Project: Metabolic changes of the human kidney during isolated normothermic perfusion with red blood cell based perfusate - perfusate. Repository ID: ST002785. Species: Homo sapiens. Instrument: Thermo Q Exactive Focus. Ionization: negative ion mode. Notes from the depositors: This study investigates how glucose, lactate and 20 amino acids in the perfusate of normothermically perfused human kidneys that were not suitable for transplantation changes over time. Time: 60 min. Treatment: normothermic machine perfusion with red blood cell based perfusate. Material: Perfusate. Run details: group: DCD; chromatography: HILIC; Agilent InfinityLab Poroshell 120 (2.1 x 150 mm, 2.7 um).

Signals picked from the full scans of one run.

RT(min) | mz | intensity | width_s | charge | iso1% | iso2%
1.72 | 360.115 | 8.5e4 | 18 | - | - | -
1.72 | 446.188 | 8.3e4 | 9 | - | - | -
1.72 | 125.900 | 5.3e4 | 3 | - | - | -
1.72 | 222.764 | 4.4e4 | 13 | - | - | -
1.72 | 268.031 | 4.2e4 | 14 | - | - | -
1.72 | 213.110 | 3.6e4 | 4 | - | - | -
1.72 | 180.813 | 1.3e5 | 17 | - | - | -
1.72 | 204.132 | 5.4e4 | 8 | - | - | -
1.72 | 143.154 | 5.3e4 | 2 | - | - | -
1.72 | 224.763 | 3.4e4 | 7 | - | - | -
1.73 | 127.001 | 2.1e5 | 22 | - | - | -
1.73 | 142.917 | 5.6e4 | 21 | - | - | -
1.73 | 229.119 | 5.2e4 | 17 | - | - | -
1.74 | 178.815 | 3.1e5 | 17 | - | - | -
1.74 | 432.151 | 1.9e5 | 8 | 1 | 22 | -
1.74 | 135.047 | 5.5e4 | 19 | - | - | -
1.74 | 254.015 | 5.2e4 | 11 | - | - | -
1.74 | 182.810 | 3.4e4 | 7 | - | - | -
1.75 | 176.817 | 1.7e5 | 18 | - | - | -
1.77 | 219.875 | 3.9e4 | 7 | - | - | -
1.77 | 217.878 | 1.1e5 | 5 | - | - | -
1.77 | 244.897 | 8.9e4 | 7 | - | - | -
1.77 | 192.856 | 7.7e4 | 7 | - | - | -
1.77 | 300.094 | 3.5e4 | 25 | - | - | -
1.78 | 129.019 | 2.2e5 | 25 | - | - | -
1.78 | 214.021 | 1.6e5 | 13 | - | - | -
1.78 | 190.859 | 1.3e5 | 7 | - | - | -
1.78 | 140.919 | 5.3e4 | 21 | - | - | -
1.78 | 162.913 | 5.2e4 | 9 | - | - | -
1.79 | 247.892 | 7.9e4 | 5 | - | - | -
1.79 | 118.004 | 4.8e4 | 23 | - | - | -
1.80 | 196.910 | 3.5e4 | 20 | - | - | -
1.81 | 161.071 | 3.7e4 | 27 | - | - | -
1.81 | 220.873 | 5.5e4 | 6 | - | - | -
1.81 | 159.157 | 4.4e4 | 2 | - | - | -
1.82 | 235.809 | 4.5e4 | 7 | - | - | -
1.82 | 260.829 | 3.7e4 | 6 | - | - | -
1.82 | 262.827 | 3.6e4 | 7 | - | - | -
1.82 | 215.781 | 3.4e4 | 9 | - | - | -
1.82 | 216.880 | 2.9e5 | 8 | - | - | -
1.82 | 218.876 | 1.5e5 | 9 | - | - | -
1.83 | 213.784 | 4.6e4 | 10 | - | - | -
1.83 | 200.858 | 3.4e4 | 8 | - | - | -
1.85 | 96.986 | 7.6e4 | 20 | - | - | -
1.85 | 215.138 | 3.7e4 | 28 | - | - | -
1.86 | 319.151 | 4.3e4 | 14 | - | - | -
1.86 | 178.844 | 1.7e5 | 10 | - | - | -
1.86 | 180.842 | 1.7e5 | 10 | - | - | -
1.87 | 131.061 | 3.5e4 | 13 | - | - | -
1.88 | 169.834 | 8.0e4 | 11 | - | - | -
1.88 | 435.084 | 5.6e4 | 9 | - | - | -
1.88 | 180.078 | 4.5e4 | 45 | - | - | -
1.89 | 189.861 | 1.5e5 | 11 | - | - | -
1.89 | 191.858 | 1.2e5 | 10 | - | - | -
1.89 | 167.837 | 6.6e4 | 10 | - | - | -
1.89 | 171.831 | 4.4e4 | 11 | - | - | -
1.89 | 192.078 | 3.8e4 | 19 | - | - | -
1.89 | 333.131 | 3.7e4 | 11 | - | - | -
1.89 | 175.124 | 6.8e4 | 13 | - | - | -
1.89 | 194.093 | 5.7e4 | 12 | - | - | -
1.89 | 193.854 | 5.0e4 | 11 | - | - | -
1.89 | 153.868 | 3.7e4 | 4 | - | - | -
1.89 | 208.921 | 3.6e4 | 12 | - | - | -
1.90 | 210.088 | 1.4e5 | 11 | - | - | -
1.90 | 143.062 | 4.2e4 | 10 | - | - | -
1.90 | 138.890 | 3.9e4 | 6 | - | - | -
1.91 | 137.892 | 1.7e5 | 5 | - | - | -
1.91 | 407.032 | 6.1e4 | 13 | - | - | -
1.91 | 235.120 | 5.6e4 | 19 | - | - | -
1.91 | 208.789 | 3.6e4 | 3 | - | - | -
1.91 | 191.107 | 4.3e4 | 42 | - | - | -
1.92 | 216.853 | 2.9e5 | 11 | - | - | -
1.92 | 201.906 | 1.1e5 | 11 | - | - | -
1.92 | 81.046 | 7.4e4 | 49 | - | - | -
1.92 | 217.854 | 7.0e4 | 11 | - | - | -
1.92 | 232.979 | 7.0e4 | 6 | - | - | -
1.92 | 183.097 | 6.1e4 | 14 | - | - | -
1.92 | 176.884 | 4.9e4 | 9 | - | - | -
1.93 | 108.996 | 2.6e5 | 9 | - | - | -
1.93 | 132.923 | 2.3e5 | 8 | - | - | -
1.93 | 144.967 | 6.0e4 | 8 | - | - | -
1.93 | 128.949 | 6.0e4 | 7 | - | - | -
1.93 | 243.085 | 4.0e4 | 5 | - | - | -
1.94 | 131.944 | 1.1e5 | 7 | - | - | -
1.94 | 212.002 | 8.4e4 | 4 | - | - | -
1.94 | 173.957 | 6.0e4 | 7 | - | - | -
1.94 | 113.926 | 5.8e4 | 8 | - | - | -
1.94 | 186.973 | 4.7e4 | 5 | - | - | -
1.94 | 174.954 | 4.0e4 | 4 | - | - | -
1.94 | 156.999 | 7.4e4 | 4 | - | - | -
1.94 | 152.939 | 7.0e4 | 9 | - | - | -
1.94 | 344.037 | 4.2e4 | 13 | - | - | -
1.94 | 254.961 | 3.7e4 | 5 | - | - | -
1.95 | 169.011 | 5.6e4 | 6 | - | - | -
1.96 | 230.012 | 2.8e5 | 6 | 1 | 10 | -
1.96 | 176.983 | 1.7e5 | 5 | - | - | -
1.96 | 151.043 | 1.6e5 | 31 | - | - | -
1.96 | 217.034 | 1.0e5 | 5 | - | - | -
1.96 | 76.970 | 6.0e4 | 7 | - | - | -
1.96 | 223.020 | 5.1e4 | 6 | - | - | -
1.96 | 249.099 | 5.0e4 | 6 | - | - | -
1.96 | 177.905 | 4.8e4 | 12 | - | - | -
1.96 | 117.919 | 4.8e4 | 8 | - | - | -
1.96 | 89.013 | 4.1e4 | 6 | - | - | -
1.97 | 156.001 | 2.7e5 | 7 | - | - | -
1.97 | 241.105 | 2.7e5 | 6 | 1 | 10 | -
1.97 | 120.035 | 1.2e5 | 7 | - | - | -
1.97 | 237.080 | 4.3e4 | 4 | - | - | -
1.97 | 244.961 | 3.4e4 | 5 | - | - | -
1.97 | 175.024 | 3.4e4 | 5 | - | - | -
1.97 | 116.972 | 1.8e5 | 29 | - | - | -
1.97 | 118.969 | 6.5e4 | 9 | - | - | -
1.97 | 95.980 | 5.9e4 | 7 | - | - | -
1.98 | 451.233 | 5.7e4 | 6 | - | - | -
1.98 | 96.977 | 4.0e4 | 8 | - | - | -
1.98 | 255.090 | 3.0e5 | 6 | - | - | -
1.98 | 205.159 | 1.7e5 | 25 | - | - | -
1.98 | 136.991 | 4.4e4 | 6 | - | - | -
1.99 | 229.020 | 4.5e4 | 6 | - | - | -
1.99 | 430.193 | 4.2e4 | 4 | - | - | -
1.99 | 193.087 | 1.9e5 | 4 | - | - | -
1.99 | 213.963 | 1.5e5 | 7 | - | - | -
1.99 | 367.358 | 1.3e5 | 3 | - | - | -
1.99 | 363.251 | 1.3e5 | 2 | - | - | -
1.99 | 171.012 | 1.2e5 | 3 | - | - | -
1.99 | 222.080 | 1.2e5 | 6 | - | - | -
1.99 | 158.049 | 1.1e5 | 5 | - | - | -
1.99 | 309.279 | 1.0e5 | 3 | - | - | -
1.99 | 236.096 | 1.0e5 | 4 | - | - | -
1.99 | 305.248 | 9.7e4 | 3 | - | - | -
1.99 | 309.173 | 8.8e4 | 6 | - | - | -
1.99 | 307.263 | 8.1e4 | 3 | - | - | -
1.99 | 339.326 | 7.7e4 | 4 | - | - | -
1.99 | 239.129 | 7.1e4 | 8 | - | - | -
2.00 | 339.199 | 2.7e5 | 6 | 1 | 20 | -
2.00 | 311.295 | 2.7e5 | 3 | 1 | 29 | -
2.00 | 217.061 | 2.2e5 | 7 | - | - | -
2.00 | 365.266 | 1.9e5 | 2 | - | - | -
2.00 | 343.265 | 1.9e5 | 2 | - | - | -
2.00 | 297.152 | 1.8e5 | 6 | - | - | -
2.00 | 446.188 | 1.2e5 | 7 | - | - | -
2.00 | 341.269 | 1.1e5 | 3 | - | - | -
2.00 | 297.279 | 7.8e4 | 3 | - | - | -
2.00 | 395.389 | 6.6e4 | 2 | - | - | -
2.00 | 381.373 | 6.6e4 | 3 | - | - | -
2.00 | 124.984 | 6.3e4 | 9 | - | - | -
2.00 | 341.249 | 6.2e4 | 1 | - | - | -
2.00 | 136.028 | 5.9e4 | 7 | - | - | -
2.00 | 336.070 | 5.8e4 | 8 | - | - | -
2.00 | 568.333 | 5.2e4 | 2 | - | - | -
2.00 | 295.264 | 4.9e4 | 2 | - | - | -
2.00 | 197.060 | 4.4e4 | 7 | - | - | -
2.00 | 353.342 | 3.9e4 | 3 | - | - | -
2.01 | 330.918 | 3.0e5 | 11 | 1 | 26 | 43
2.01 | 267.232 | 3.0e5 | 2 | - | - | -
2.01 | 265.147 | 2.8e5 | 7 | 1 | 15 | -
2.01 | 327.232 | 2.4e5 | 2 | 1 | 24 | -
2.01 | 315.209 | 2.3e5 | 2 | - | - | -
2.01 | 121.944 | 2.0e5 | 13 | - | - | -
2.01 | 343.284 | 1.8e5 | 2 | - | - | -
2.01 | 111.020 | 1.7e5 | 38 | - | - | -
2.01 | 341.222 | 1.3e5 | 2 | - | - | -
2.01 | 404.014 | 1.3e5 | 8 | - | - | -
2.01 | 183.015 | 1.1e5 | 3 | - | - | -
2.01 | 344.285 | 1.1e5 | 2 | - | - | -
2.01 | 409.178 | 1.0e5 | 3 | - | - | -
2.01 | 225.069 | 9.6e4 | 3 | - | - | -
2.01 | 180.033 | 7.5e4 | 6 | - | - | -
2.01 | 122.976 | 6.4e4 | 7 | - | - | -
2.01 | 270.088 | 5.9e4 | 8 | - | - | -
2.01 | 207.012 | 5.6e4 | 7 | - | - | -
2.01 | 407.162 | 5.3e4 | 5 | - | - | -
2.01 | 97.965 | 5.1e4 | 42 | - | - | -
2.01 | 131.957 | 4.6e4 | 6 | - | - | -
2.01 | 159.156 | 4.4e4 | 6 | - | - | -
2.01 | 337.235 | 2.8e5 | 2 | 1 | 16 | -
2.01 | 137.024 | 2.5e5 | 2 | - | - | -
2.01 | 511.473 | 1.9e5 | 2 | - | - | -
2.01 | 539.504 | 1.7e5 | 1 | - | - | -
2.01 | 140.986 | 1.5e5 | 8 | - | - | -
2.01 | 542.318 | 1.3e5 | 2 | - | - | -
2.01 | 349.204 | 1.2e5 | 2 | - | - | -
2.01 | 329.922 | 9.0e4 | 3 | - | - | -
2.01 | 329.269 | 8.5e4 | 3 | - | - | -
2.01 | 365.236 | 8.1e4 | 1 | - | - | -
2.01 | 337.204 | 7.0e4 | 2 | - | - | -
2.01 | 110.976 | 6.5e4 | 8 | - | - | -
2.01 | 378.312 | 6.2e4 | 2 | - | - | -
2.01 | 92.025 | 5.3e4 | 8 | - | - | -
2.01 | 140.010 | 4.9e4 | 6 | - | - | -
2.01 | 243.036 | 4.7e4 | 3 | - | - | -
2.01 | 133.991 | 4.1e4 | 4 | - | - | -
2.01 | 179.035 | 3.4e4 | 7 | - | - | -
2.02 | 349.352 | 2.6e5 | 2 | - | - | -
2.02 | 132.954 | 2.6e5 | 8 | - | - | -
2.02 | 213.186 | 2.4e5 | 3 | - | - | -
2.02 | 290.347 | 2.0e5 | 2 | - | - | -
2.02 | 327.253 | 2.0e5 | 2 | - | - | -
2.02 | 225.186 | 1.9e5 | 2 | - | - | -
2.02 | 313.191 | 1.9e5 | 2 | - | - | -
